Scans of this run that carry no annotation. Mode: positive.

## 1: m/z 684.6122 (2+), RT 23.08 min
100.1119[37]; 105.0697[51]; 117.0699[19]; 131.0854[23]; 356.3035[12];
382.3870[41]; 383.3899[39]; 384.3254[72]; 384.3909[17]; 385.3286[100];
386.3411[17]; 401.3526[18]; 402.3556[28]; 648.6401[47]

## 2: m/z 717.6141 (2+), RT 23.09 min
105.0698[100]; 122.0963[16]; 131.0854[22]; 355.3015[19]; 372.3257[27];
382.3099[20]; 384.3254[96]; 385.3289[30]; 386.3424[32]; 387.3449[44];
399.3347[20]; 400.3185[18]; 401.3524[39]; 417.3479[24]

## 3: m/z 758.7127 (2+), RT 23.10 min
58.0653[9]; 74.0964[100]; 105.0699[41]; 117.0696[8]; 122.0960[6];
131.0856[17]; 145.1014[6]; 355.2986[9]; 384.3257[69]; 386.3407[20];
401.3527[29]; 412.3551[6]; 414.3726[90]; 431.3998[14]

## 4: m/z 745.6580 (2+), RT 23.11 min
60.0809[9]; 105.0698[45]; 106.0731[8]; 117.0697[13]; 131.0855[13];
355.2992[14]; 384.3256[100]; 385.3282[33]; 386.3414[34]; 387.3456[45];
401.3520[64]; 402.3552[17]; 404.3719[11]; 665.5982[23]

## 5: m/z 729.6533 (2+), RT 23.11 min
105.0698[56]; 117.0699[24]; 131.0855[39]; 145.1009[12]; 355.2993[14];
383.3282[10]; 384.3258[100]; 385.3282[30]; 386.3416[31]; 401.3520[43];
402.3559[11]; 412.3561[59]; 429.3819[30]; 693.6224[10]

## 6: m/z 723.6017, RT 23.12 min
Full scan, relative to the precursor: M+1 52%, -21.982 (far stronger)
59.0493[2]; 59.0604[2]; 103.1381[2]; 250.8921[2]; 723.6001[100]

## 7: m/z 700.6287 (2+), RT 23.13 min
55.0181[51]; 73.0283[7]; 89.0054[34]; 105.0698[15]; 115.0211[29];
117.0696[3]; 122.0964[3]; 131.0857[4]; 143.0160[100]; 161.0266[11];
384.3237[15]; 385.3274[9]; 386.3420[16]; 401.3568[8]

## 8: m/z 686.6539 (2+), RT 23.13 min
105.0698[82]; 106.0732[15]; 117.0697[10]; 122.0965[11]; 131.0852[17];
355.2989[8]; 384.3255[40]; 385.3289[50]; 386.3412[92]; 387.3444[100];
401.3512[10]; 402.3560[17]; 403.3678[15]; 404.3719[13]

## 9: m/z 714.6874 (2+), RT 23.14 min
105.0698[57]; 106.0730[2]; 122.0963[7]; 131.0857[5]; 358.3089[2];
384.3273[10]; 385.3298[9]; 386.3414[100]; 387.3445[3]; 401.3520[4];
402.3565[3]; 403.3666[16]; 414.3723[15]; 415.3766[14]

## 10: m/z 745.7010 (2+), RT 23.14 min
60.0809[11]; 105.0699[55]; 117.0701[10]; 131.0853[21]; 355.2989[14];
384.3255[100]; 385.3279[27]; 386.3408[39]; 387.3443[39]; 401.3520[59];
402.3555[15]; 403.3682[8]; 404.3716[10]; 665.5995[16]

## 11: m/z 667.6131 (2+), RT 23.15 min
100.1119[51]; 101.1154[16]; 105.0697[87]; 117.0697[14]; 131.0853[19];
367.3755[14]; 381.3836[18]; 382.3861[35]; 383.3918[34]; 384.3264[47];
384.4012[37]; 385.4077[28]; 386.3408[100]; 649.6504[44]

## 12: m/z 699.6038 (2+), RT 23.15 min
105.0698[74]; 117.0696[22]; 122.0963[19]; 131.0856[29]; 145.1012[12];
355.2998[17]; 365.2809[7]; 382.3094[34]; 384.3252[100]; 399.3358[29];
400.3131[9]; 400.3629[26]; 401.3521[44]; 417.3456[20]

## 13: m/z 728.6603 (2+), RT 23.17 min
105.0697[33]; 117.0696[14]; 131.0855[20]; 145.1008[6]; 159.1161[5];
354.9079[4]; 355.2976[12]; 367.2955[7]; 382.3844[7]; 384.3256[100];
386.3418[27]; 401.3528[42]; 647.6315[6]; 665.5980[5]

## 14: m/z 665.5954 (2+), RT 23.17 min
55.0544[3]; 83.0855[6]; 97.1014[1]; 100.1120[100]; 105.0701[2];
117.0697[2]; 117.1386[21]; 131.0853[2]; 364.3567[26]; 366.3725[23];
381.3835[98]; 383.3989[98]; 384.3259[6]; 647.6439[67]

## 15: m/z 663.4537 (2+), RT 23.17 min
57.0699[7]; 100.1119[42]; 117.1386[6]; 362.4742[4]; 364.3577[16];
381.3829[83]; 383.1400[21]; 439.2023[48]; 495.1990[7]; 495.2662[100];
551.3271[48]; 600.3567[5]; 607.3896[11]; 645.6298[26]

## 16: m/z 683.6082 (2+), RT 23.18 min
55.0181[18]; 100.1120[57]; 101.1152[18]; 105.0698[29]; 131.0852[20];
143.0160[25]; 365.3609[23]; 366.3650[17]; 381.3837[37]; 382.3865[90];
383.3903[52]; 384.3254[100]; 401.3520[28]; 647.6355[88]

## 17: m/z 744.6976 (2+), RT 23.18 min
60.0810[16]; 105.0698[40]; 117.0695[8]; 122.0962[7]; 131.0857[11];
145.1009[6]; 355.2982[9]; 382.3080[7]; 384.3256[63]; 386.3412[100];
401.3520[39]; 403.3679[30]; 663.5784[6]; 667.6083[9]

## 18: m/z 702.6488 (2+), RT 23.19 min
105.0698[38]; 106.0732[7]; 117.0698[20]; 122.0962[6]; 131.0853[27];
145.1009[9]; 355.2997[13]; 356.3032[13]; 358.3102[18]; 384.3256[79];
385.3287[100]; 401.3519[37]; 402.3552[43]; 666.5999[12]

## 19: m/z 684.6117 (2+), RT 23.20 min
55.0181[25]; 100.1120[37]; 105.0698[55]; 117.0698[22]; 131.0854[30];
143.0161[27]; 382.3860[39]; 383.3893[49]; 384.3253[74]; 384.3926[21];
385.3287[100]; 401.3523[32]; 402.3562[32]; 648.6363[51]

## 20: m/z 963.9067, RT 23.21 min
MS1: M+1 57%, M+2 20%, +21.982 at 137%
91.9982[4]; 100.1120[34]; 108.8648[2]; 117.1385[5]; 162.1573[2];
237.1467[2]; 330.2866[2]; 334.0360[2]; 364.3564[24]; 381.3833[100];
627.6201[3]; 645.6274[82]; 654.0764[3]; 695.1119[3]

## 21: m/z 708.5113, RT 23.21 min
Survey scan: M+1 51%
383.1433[12]; 439.2027[35]; 495.2663[100]; 537.1096[7]; 551.3259[58];
607.3862[44]; 663.4525[12]

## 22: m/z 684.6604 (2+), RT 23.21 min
55.0181[23]; 100.1120[30]; 105.0697[54]; 117.0696[29]; 131.0852[25];
143.0158[21]; 382.3869[35]; 383.3899[38]; 384.3253[86]; 385.3287[100];
386.3404[21]; 401.3535[27]; 402.3549[35]; 648.6387[60]

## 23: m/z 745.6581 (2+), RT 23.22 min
60.0810[10]; 105.0698[51]; 106.0733[9]; 131.0854[17]; 355.2984[15];
384.3255[100]; 385.3284[33]; 386.3400[31]; 387.3444[44]; 401.3535[62];
402.3542[13]; 403.3672[9]; 404.3711[9]; 665.6017[20]

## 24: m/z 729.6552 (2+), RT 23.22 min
105.0697[60]; 117.0698[27]; 122.0962[9]; 131.0853[23]; 145.1010[13];
355.2984[16]; 383.3304[10]; 384.3255[100]; 385.3289[25]; 386.3409[45];
401.3522[52]; 402.3545[17]; 412.3563[64]; 429.3833[24]

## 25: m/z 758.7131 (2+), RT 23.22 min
58.0653[8]; 74.0964[99]; 105.0697[47]; 117.0696[9]; 122.0959[12];
131.0854[14]; 355.2975[9]; 384.3254[87]; 386.3406[15]; 401.3521[42];
403.3671[5]; 414.3719[100]; 431.3980[18]; 505.3872[5]

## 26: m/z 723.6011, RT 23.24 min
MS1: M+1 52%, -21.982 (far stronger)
59.0492[2]; 59.0607[2]; 199.2071[2]; 325.8284[2]; 345.6825[2];
366.3378[2]; 455.1085[2]; 649.4918[2]; 723.6000[100]

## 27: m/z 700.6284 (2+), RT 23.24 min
55.0181[53]; 73.0282[6]; 89.0055[31]; 105.0699[31]; 115.0211[31];
131.0858[9]; 143.0160[100]; 161.0261[9]; 383.3155[8]; 384.3262[26];
385.3302[18]; 386.3421[21]; 401.3538[12]; 403.3672[6]

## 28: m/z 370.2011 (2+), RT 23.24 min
70.0650[2]; 84.0808[7]; 86.0599[4]; 107.0490[3]; 133.0650[2];
145.0649[2]; 198.1849[4]; 199.1881[4]; 222.1125[2]; 324.3246[2];
325.3296[6]; 328.1544[9]; 352.1917[2]; 370.2007[100]

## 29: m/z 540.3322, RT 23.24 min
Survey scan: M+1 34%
67.9892[100]; 101.0599[95]; 116.1084[95]; 271.9493[94]

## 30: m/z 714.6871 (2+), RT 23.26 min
91.9977[3]; 105.0698[51]; 117.0698[3]; 122.0964[6]; 131.0854[5];
145.1008[3]; 355.2997[3]; 384.3254[9]; 385.3277[6]; 386.3410[100];
401.3532[4]; 403.3668[13]; 414.3727[12]; 415.3775[14]

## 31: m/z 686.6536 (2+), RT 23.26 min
105.0698[87]; 106.0731[15]; 117.0697[13]; 122.0962[12]; 131.0854[16];
355.2986[8]; 384.3256[34]; 385.3285[51]; 386.3411[80]; 387.3445[100];
401.3514[11]; 402.3550[18]; 403.3677[13]; 404.3713[13]

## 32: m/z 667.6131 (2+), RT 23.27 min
100.1118[54]; 101.1153[22]; 105.0698[92]; 117.0696[13]; 131.0852[17];
367.3733[11]; 381.3843[14]; 382.3861[39]; 383.3940[37]; 384.3257[47];
384.4006[38]; 385.4035[24]; 386.3410[100]; 649.6505[48]

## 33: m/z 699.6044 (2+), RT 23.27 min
91.9913[8]; 105.0006[9]; 105.0698[81]; 117.0699[14]; 122.0963[16];
131.0856[26]; 355.3003[15]; 382.3117[37]; 384.3255[100]; 399.3350[26];
400.3141[10]; 400.3574[24]; 401.3541[37]; 417.3449[18]

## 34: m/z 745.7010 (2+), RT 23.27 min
60.0809[10]; 105.0697[37]; 117.0698[10]; 131.0854[21]; 355.2977[14];
384.3252[100]; 385.3285[36]; 386.3408[34]; 387.3441[41]; 401.3530[56];
402.3571[15]; 403.3647[9]; 404.3694[14]; 665.5974[15]

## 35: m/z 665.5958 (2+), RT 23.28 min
55.0544[3]; 83.0854[5]; 95.0856[2]; 100.1120[100]; 105.0695[2];
117.1385[22]; 131.0855[2]; 267.2661[1]; 364.3569[23]; 366.3727[24];
381.3835[91]; 383.3991[98]; 384.3265[5]; 647.6437[65]

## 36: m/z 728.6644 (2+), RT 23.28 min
60.0809[6]; 105.0696[39]; 117.0699[15]; 122.0960[6]; 131.0855[25];
145.1011[9]; 355.3001[13]; 356.1263[5]; 382.3840[6]; 384.3255[100];
386.3423[23]; 401.3518[55]; 647.6303[6]; 665.5911[6]

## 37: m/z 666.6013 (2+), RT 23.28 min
83.0854[5]; 100.1119[100]; 101.1152[16]; 117.1385[21]; 364.3570[12];
365.3588[16]; 366.3729[15]; 367.3760[14]; 381.3834[51]; 382.3863[64];
383.3988[55]; 384.4021[67]; 385.3278[4]; 648.6469[67]

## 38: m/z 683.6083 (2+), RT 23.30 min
100.1119[64]; 101.1152[13]; 105.0698[35]; 117.0698[17]; 131.0854[19];
355.2990[14]; 365.3584[16]; 366.3628[12]; 381.3828[45]; 382.3866[91];
383.3896[70]; 384.3257[100]; 401.3520[28]; 647.6344[95]

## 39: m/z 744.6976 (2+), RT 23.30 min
59.0605[9]; 60.0809[17]; 105.0697[56]; 117.0696[14]; 122.0962[10];
131.0856[16]; 145.1011[7]; 355.2970[11]; 382.3097[8]; 384.3258[78];
386.3409[100]; 401.3516[44]; 403.3680[27]; 667.6116[8]

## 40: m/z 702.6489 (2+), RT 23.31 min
105.0697[46]; 106.0728[7]; 117.0696[22]; 131.0854[28]; 145.1011[9];
355.2982[11]; 356.3027[15]; 358.3097[22]; 368.3030[8]; 384.3255[87];
385.3288[100]; 401.3521[36]; 402.3552[43]; 666.5986[12]

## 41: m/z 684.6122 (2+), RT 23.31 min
100.1119[36]; 105.0697[63]; 117.0694[27]; 131.0851[32]; 381.3827[18];
382.3859[37]; 383.3893[48]; 384.3257[83]; 384.3902[19]; 385.3289[100];
386.3398[16]; 401.3517[26]; 402.3576[30]; 648.6359[49]

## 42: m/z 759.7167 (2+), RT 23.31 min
59.0605[100]; 74.0964[67]; 97.0763[7]; 105.0699[24]; 213.1793[6];
384.3257[31]; 385.3296[35]; 387.3450[9]; 401.3534[13]; 402.3560[21];
414.3732[25]; 415.3764[29]; 432.4054[7]; 483.1906[6]

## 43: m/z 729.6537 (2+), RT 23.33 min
105.0698[65]; 117.0697[32]; 131.0856[32]; 145.1015[17]; 355.2993[15];
383.3291[13]; 384.3258[100]; 385.3290[29]; 386.3403[34]; 401.3514[50];
402.3572[17]; 412.3564[66]; 429.3838[33]; 693.6256[11]

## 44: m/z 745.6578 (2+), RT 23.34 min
60.0810[8]; 105.0698[44]; 117.0698[9]; 122.0964[10]; 131.0854[16];
384.3256[100]; 385.3285[28]; 386.3420[39]; 387.3446[40]; 401.3530[61];
402.3545[13]; 403.3680[11]; 404.3700[13]; 665.5974[15]

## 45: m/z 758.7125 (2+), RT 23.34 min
58.0653[11]; 74.0964[100]; 105.0698[44]; 117.0697[11]; 122.0966[5];
131.0860[10]; 213.7885[6]; 355.2988[9]; 384.3260[64]; 386.3432[22];
401.3511[36]; 412.3583[6]; 414.3723[91]; 431.4005[14]

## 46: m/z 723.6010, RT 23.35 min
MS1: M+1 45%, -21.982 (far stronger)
59.0493[3]; 59.0605[2]; 69.0694[2]; 174.1932[2]; 263.1819[2];
306.6961[2]; 355.2410[2]; 438.2201[2]; 455.4100[1]; 723.5993[100]

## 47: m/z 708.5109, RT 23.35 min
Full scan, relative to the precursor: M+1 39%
54.9249[6]; 125.8737[6]; 165.0076[8]; 195.0394[8]; 266.1408[7];
334.7019[7]; 439.2023[40]; 495.2646[100]; 551.3284[53]; 607.3922[31]

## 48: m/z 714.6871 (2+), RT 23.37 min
105.0697[59]; 106.0734[3]; 117.0699[3]; 122.0959[8]; 131.0854[2];
358.3064[2]; 384.3270[9]; 385.3282[10]; 386.3410[100]; 401.3492[2];
403.3679[17]; 414.3719[13]; 415.3756[15]; 432.4007[3]

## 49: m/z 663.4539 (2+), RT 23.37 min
57.0700[8]; 100.1117[36]; 117.1385[8]; 170.7533[4]; 239.3165[5];
327.0782[6]; 364.3566[15]; 381.3831[95]; 383.1397[18]; 439.2015[56];
495.2650[100]; 551.3275[47]; 607.3911[13]; 645.6306[30]

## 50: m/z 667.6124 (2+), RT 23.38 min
100.1119[61]; 101.1152[20]; 105.0698[95]; 117.0699[18]; 131.0853[13];
355.2983[11]; 381.3845[16]; 382.3856[33]; 383.3936[36]; 384.3265[50];
384.4020[41]; 385.4061[26]; 386.3414[100]; 649.6497[47]

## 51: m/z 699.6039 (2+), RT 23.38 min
105.0698[72]; 117.0697[18]; 122.0962[19]; 131.0854[23]; 145.1007[13];
355.3000[11]; 382.3109[27]; 384.3259[100]; 399.3364[28]; 400.3127[10];
400.3575[16]; 401.3526[43]; 417.3469[17]; 663.5804[10]

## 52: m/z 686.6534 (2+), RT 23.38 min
105.0698[83]; 106.0731[17]; 117.0699[11]; 122.0961[8]; 131.0854[12];
356.3031[7]; 384.3256[38]; 385.3289[50]; 386.3413[83]; 387.3445[100];
401.3516[12]; 402.3550[15]; 403.3665[12]; 404.3708[12]

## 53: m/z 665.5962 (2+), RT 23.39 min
55.0545[2]; 59.0492[2]; 83.0855[6]; 100.1119[99]; 105.0698[2];
109.1011[2]; 117.1384[23]; 364.3569[22]; 366.3725[26]; 381.3833[100];
383.3989[99]; 383.4369[2]; 384.3261[4]; 647.6442[66]

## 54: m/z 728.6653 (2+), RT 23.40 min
91.9921[9]; 105.0697[34]; 117.0696[16]; 122.0960[9]; 131.0856[14];
145.1008[9]; 159.1161[7]; 355.2987[12]; 367.3000[5]; 384.3255[100];
386.3412[29]; 401.3514[47]; 647.6296[7]; 665.5886[9]

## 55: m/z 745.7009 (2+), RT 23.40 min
60.0809[11]; 105.0699[44]; 117.0700[12]; 131.0848[17]; 355.2971[17];
384.3256[100]; 385.3282[33]; 386.3401[31]; 387.3446[50]; 401.3522[53];
402.3542[13]; 403.3660[11]; 404.3694[11]; 665.5934[19]

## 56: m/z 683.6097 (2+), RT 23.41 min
100.1119[57]; 101.1152[15]; 105.0698[29]; 117.0697[19]; 131.0854[18];
355.2979[13]; 365.3608[23]; 366.3636[15]; 381.3831[39]; 382.3864[90];
383.3897[60]; 384.3252[100]; 401.3524[30]; 647.6348[100]

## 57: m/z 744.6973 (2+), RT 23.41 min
59.0605[10]; 60.0809[14]; 105.0698[54]; 117.0699[9]; 122.0964[9];
131.0855[12]; 355.2980[10]; 382.3097[8]; 384.3252[81]; 386.3410[100];
399.3352[7]; 401.3512[40]; 403.3678[25]; 667.6102[12]

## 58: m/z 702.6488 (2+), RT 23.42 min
105.0697[41]; 117.0697[18]; 122.0961[6]; 131.0853[23]; 132.0888[7];
145.1010[8]; 355.2990[14]; 356.3019[12]; 358.3100[17]; 384.3253[84];
385.3286[100]; 401.3518[37]; 402.3549[42]; 666.6011[12]

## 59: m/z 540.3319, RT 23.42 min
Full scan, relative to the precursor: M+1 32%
101.0596[100]; 121.9412[71]; 346.8623[59]; 537.6178[70]

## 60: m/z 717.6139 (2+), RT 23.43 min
105.0698[100]; 122.0963[22]; 131.0857[25]; 355.2986[13]; 372.3249[20];
382.3094[18]; 384.3253[90]; 385.3276[34]; 386.3399[29]; 387.3450[35];
399.3370[18]; 400.3193[14]; 401.3502[29]; 417.3465[20]

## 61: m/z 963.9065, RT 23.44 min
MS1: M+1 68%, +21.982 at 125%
100.1119[30]; 117.1383[3]; 352.1383[2]; 364.3567[19]; 381.3834[100];
495.0081[2]; 567.7229[2]; 645.6277[79]; 781.9080[2]

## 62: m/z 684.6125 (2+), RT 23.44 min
100.1120[33]; 101.1154[25]; 105.0698[59]; 117.0697[25]; 131.0857[39];
382.3863[42]; 383.3896[41]; 384.3254[88]; 384.3913[18]; 385.3282[100];
386.3394[20]; 401.3535[26]; 402.3541[36]; 648.6378[59]

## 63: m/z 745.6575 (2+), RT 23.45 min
60.0809[10]; 105.0698[49]; 117.0699[18]; 131.0851[20]; 355.2983[11];
384.3256[100]; 385.3275[31]; 386.3414[38]; 387.3446[47]; 401.3522[70];
402.3560[21]; 403.3683[10]; 404.3703[9]; 665.5977[17]

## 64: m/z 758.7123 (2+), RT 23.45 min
58.0653[13]; 74.0964[100]; 91.9976[8]; 105.0697[44]; 117.0697[6];
131.0857[9]; 355.2973[8]; 367.2976[7]; 384.3252[69]; 386.3403[13];
401.3506[36]; 414.3725[73]; 431.3987[15]; 695.6357[10]

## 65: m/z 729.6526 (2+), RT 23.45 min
105.0699[69]; 117.0698[25]; 122.0965[9]; 131.0855[38]; 145.1009[13];
355.2992[16]; 383.3338[10]; 384.3252[100]; 385.3295[23]; 386.3404[38];
401.3531[40]; 402.3554[10]; 412.3574[63]; 429.3828[24]

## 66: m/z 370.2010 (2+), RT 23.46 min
84.0808[9]; 86.0600[4]; 107.0491[2]; 121.0651[2]; 126.0911[3];
133.0646[3]; 145.0648[2]; 198.1855[3]; 199.1887[4]; 324.3255[3];
325.3289[9]; 328.1534[8]; 352.1912[3]; 370.2008[100]

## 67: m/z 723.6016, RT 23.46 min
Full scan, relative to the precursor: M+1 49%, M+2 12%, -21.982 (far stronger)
59.0492[3]; 59.0605[4]; 66.0385[2]; 75.0094[2]; 97.1128[2];
723.5995[100]

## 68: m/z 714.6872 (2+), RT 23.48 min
105.0698[52]; 106.0734[2]; 122.0959[7]; 131.0853[4]; 355.3016[3];
384.3256[10]; 385.3294[8]; 386.3411[100]; 387.3434[3]; 401.3529[5];
402.3541[3]; 403.3685[14]; 414.3724[11]; 415.3761[17]

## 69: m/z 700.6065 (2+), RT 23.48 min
55.0181[23]; 89.0055[24]; 105.0697[100]; 115.0215[21]; 143.0156[59];
145.1019[17]; 382.3087[19]; 384.3268[58]; 385.3271[57]; 386.3408[76];
399.3377[24]; 401.3544[35]; 402.3558[19]; 682.5862[20]

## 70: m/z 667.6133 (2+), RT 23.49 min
100.1119[60]; 101.1154[18]; 105.0698[92]; 117.0696[14]; 131.0853[19];
355.2978[11]; 381.3819[12]; 382.3859[36]; 383.3926[33]; 384.3266[48];
384.4014[31]; 385.4057[24]; 386.3413[100]; 649.6492[48]

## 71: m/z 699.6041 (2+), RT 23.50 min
105.0698[88]; 117.0696[19]; 122.0963[22]; 131.0854[25]; 145.1008[9];
173.1323[7]; 355.2972[11]; 382.3114[38]; 384.3256[100]; 399.3358[31];
400.3615[27]; 401.3521[44]; 417.3456[18]; 663.5754[7]

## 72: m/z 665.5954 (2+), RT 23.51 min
55.0544[2]; 83.0853[4]; 95.0855[2]; 100.1120[97]; 105.0697[3];
117.1385[21]; 131.0856[2]; 364.3135[2]; 364.3566[22]; 366.3730[22];
381.3834[100]; 383.3990[96]; 384.3240[4]; 647.6443[64]

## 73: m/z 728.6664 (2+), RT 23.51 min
105.0697[35]; 117.0698[11]; 122.0964[6]; 131.0857[18]; 145.1014[9];
355.2987[14]; 367.2972[8]; 381.3841[6]; 382.3840[12]; 384.3256[100];
386.3406[35]; 401.3522[48]; 647.6348[9]; 665.5936[9]

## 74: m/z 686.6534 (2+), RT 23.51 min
105.0698[91]; 106.0732[18]; 117.0697[13]; 122.0964[11]; 131.0854[15];
355.2986[8]; 384.3255[39]; 385.3292[61]; 386.3413[92]; 387.3445[100];
401.3525[12]; 402.3551[18]; 403.3679[12]; 404.3716[17]

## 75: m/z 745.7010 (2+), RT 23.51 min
60.0808[11]; 105.0697[44]; 117.0697[14]; 131.0852[13]; 145.1006[7];
355.2993[9]; 384.3257[100]; 385.3297[32]; 386.3396[36]; 387.3439[43];
401.3529[67]; 402.3555[19]; 404.3710[10]; 665.5927[16]

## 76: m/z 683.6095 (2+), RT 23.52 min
100.1120[55]; 101.1154[17]; 105.0697[31]; 117.0698[16]; 131.0854[22];
355.2981[13]; 364.3561[12]; 365.3611[23]; 381.3832[40]; 382.3867[84];
383.3893[56]; 384.3257[100]; 401.3520[32]; 647.6356[92]

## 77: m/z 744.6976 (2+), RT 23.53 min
59.0605[8]; 60.0809[17]; 105.0697[52]; 117.0697[10]; 122.0963[8];
131.0855[13]; 355.2986[11]; 382.3104[7]; 384.3254[81]; 386.3412[100];
401.3514[37]; 403.3678[27]; 667.6119[11]; 681.5917[6]

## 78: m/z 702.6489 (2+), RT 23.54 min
105.0697[38]; 106.0731[7]; 117.0698[21]; 122.0963[7]; 131.0854[26];
145.1009[9]; 355.2980[12]; 356.3022[16]; 358.3104[16]; 384.3253[86];
385.3288[100]; 401.3523[38]; 402.3553[48]; 666.6011[16]

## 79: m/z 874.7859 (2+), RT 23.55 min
67.0542[44]; 69.0699[38]; 81.0697[67]; 83.0854[45]; 95.0854[67];
97.1011[34]; 109.1011[38]; 121.1012[27]; 135.1165[34]; 549.4843[24];
575.5020[100]; 577.5151[57]; 601.5198[49]; 603.5342[46]

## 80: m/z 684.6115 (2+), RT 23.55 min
100.1120[30]; 105.0698[59]; 117.0698[24]; 131.0856[32]; 356.3022[18];
381.3821[14]; 382.3873[35]; 383.3900[45]; 384.3253[86]; 385.3286[100];
386.3411[16]; 401.3504[30]; 402.3553[30]; 648.6378[50]

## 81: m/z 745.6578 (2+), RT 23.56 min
60.0808[11]; 105.0697[48]; 106.0733[9]; 117.0699[15]; 131.0855[16];
355.2988[16]; 384.3257[100]; 385.3306[32]; 386.3416[35]; 387.3443[48];
401.3540[57]; 402.3565[19]; 403.3694[9]; 665.5943[19]

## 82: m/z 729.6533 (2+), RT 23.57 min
105.0698[64]; 117.0699[25]; 131.0853[35]; 145.1011[11]; 355.2979[14];
383.3289[14]; 384.3256[100]; 385.3289[30]; 386.3411[35]; 387.3437[11];
401.3518[48]; 402.3556[12]; 412.3567[64]; 429.3831[21]

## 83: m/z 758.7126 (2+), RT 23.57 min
58.0654[8]; 74.0964[100]; 105.0698[45]; 117.0700[10]; 122.0961[8];
131.0854[12]; 155.9874[5]; 384.3258[79]; 386.3405[14]; 401.3514[29];
403.3637[8]; 414.3726[69]; 431.4003[13]; 695.6464[11]

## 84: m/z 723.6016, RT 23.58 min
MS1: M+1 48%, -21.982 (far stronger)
59.0492[3]; 59.0604[2]; 109.1470[2]; 116.9970[2]; 214.7944[2];
261.7488[2]; 273.1310[2]; 360.1860[2]; 495.2656[2]; 560.4371[2];
700.7239[2]; 723.5994[100]

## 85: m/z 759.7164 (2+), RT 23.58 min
58.0654[7]; 59.0606[100]; 74.0964[58]; 105.0699[28]; 131.0863[6];
384.3251[25]; 385.3288[24]; 401.3514[13]; 402.3553[7]; 414.3716[18];
415.3777[35]; 432.4048[7]; 696.6512[8]; 793.5201[7]

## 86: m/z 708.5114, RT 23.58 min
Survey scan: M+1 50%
56.0631[5]; 60.0561[5]; 116.9781[6]; 202.2433[7]; 247.0124[6];
383.1388[11]; 439.2025[41]; 448.8003[7]; 495.2661[100]; 551.3280[63];
607.3940[34]

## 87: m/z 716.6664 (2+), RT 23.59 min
105.0698[54]; 117.0699[6]; 122.0965[8]; 131.0852[11]; 355.2981[10];
358.3092[20]; 372.3259[7]; 384.3256[69]; 386.3410[100]; 387.3459[12];
388.3489[8]; 401.3526[28]; 403.3669[21]; 667.6090[8]

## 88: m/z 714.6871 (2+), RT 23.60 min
105.0698[58]; 117.0701[2]; 122.0964[6]; 131.0858[4]; 356.3041[2];
384.3264[11]; 385.3284[8]; 386.3413[100]; 387.3431[3]; 401.3510[5];
402.3564[3]; 403.3687[13]; 414.3718[15]; 415.3760[15]

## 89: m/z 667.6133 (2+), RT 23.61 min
100.1119[51]; 101.1151[15]; 105.0697[88]; 117.0697[12]; 117.1383[12];
131.0846[14]; 381.3834[12]; 382.3869[35]; 383.3940[29]; 384.3261[46];
384.4008[30]; 385.4054[18]; 386.3411[100]; 649.6496[49]

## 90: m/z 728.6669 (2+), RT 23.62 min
105.0698[35]; 117.0698[11]; 131.0852[20]; 159.1171[5]; 201.1642[6];
355.3005[14]; 367.2980[7]; 382.3853[8]; 384.3260[100]; 386.3413[31];
401.3531[48]; 403.3689[9]; 647.6249[6]; 665.5953[9]

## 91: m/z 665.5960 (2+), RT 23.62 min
55.0544[1]; 83.0853[5]; 95.0855[2]; 100.1120[100]; 117.1385[20];
131.0857[2]; 267.2684[1]; 364.3564[22]; 366.3724[24]; 381.3835[95];
383.3988[94]; 384.3257[3]; 629.6364[2]; 647.6439[60]

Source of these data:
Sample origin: Homo sapiens
Acquired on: Thermo Q Exactive Orbitrap
This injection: genotype: wild type; method: reversed phase C30, positive mode; material: lung cancer cells; treatment: 13C3 serine tracer; time: 24 hours; strain: A549
Project: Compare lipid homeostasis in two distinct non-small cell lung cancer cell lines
